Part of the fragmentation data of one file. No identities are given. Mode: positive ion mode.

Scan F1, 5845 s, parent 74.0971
46.066 999
44.050 298
74.096 132
45.058 44
45.017 14
59.075 11

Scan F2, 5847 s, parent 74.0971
46.066 999
74.097 234
44.050 231
45.057 51

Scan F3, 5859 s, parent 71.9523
71.952 999
42.034 318
55.935 122
57.058 62
44.051 51
55.957 22
40.072 15
70.063 13
42.634 12
40.214 11
57.074 8

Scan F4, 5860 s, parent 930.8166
46.066 999
613.479 148
601.520 123
615.497 97
895.737 92
493.388 81
531.407 65
533.422 65
491.371 51
896.744 42
877.731 36
795.648 29
277.216 25
614.486 21
602.521 20
532.411 19
109.102 19
339.290 17
599.499 17
97.098 16
755.617 16
74.093 15

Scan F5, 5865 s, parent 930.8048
46.066 999
895.731 166
601.517 151
615.495 121
613.479 106
533.419 89
531.401 79
877.722 46
896.739 42
491.371 40
795.648 38
493.385 30
95.086 21
602.525 18
534.425 17
813.660 15
631.493 15
529.379 14
505.418 14
614.489 14
796.639 14
755.608 14

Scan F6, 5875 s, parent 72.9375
55.935 999
72.937 966
45.034 134
57.058 56
41.038 45
43.037 42
46.064 28
56.086 14
43.844 11
57.759 10

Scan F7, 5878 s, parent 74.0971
46.066 999
44.050 293
74.097 129
45.058 26
43.055 12

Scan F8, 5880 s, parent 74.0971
46.066 999
44.050 305
74.096 187
45.057 71

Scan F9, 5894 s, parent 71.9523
71.951 999
44.050 107
55.957 77
57.057 61
56.049 48

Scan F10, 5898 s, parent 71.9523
71.951 999
55.958 180
42.033 134
55.934 122
44.049 92
41.038 90
57.057 89
56.049 56
70.063 44
44.400 24
40.171 11

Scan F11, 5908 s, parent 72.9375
72.937 999
55.935 781
45.034 337
41.040 60
44.051 36
42.033 22
43.055 21
46.065 20
55.052 17

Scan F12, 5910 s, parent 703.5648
703.563 999
335.219 108
184.074 20

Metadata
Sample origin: Homo sapiens
Mass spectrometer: 6545 Q-TOF LC/MS
Dose: 10 uL injection
Project: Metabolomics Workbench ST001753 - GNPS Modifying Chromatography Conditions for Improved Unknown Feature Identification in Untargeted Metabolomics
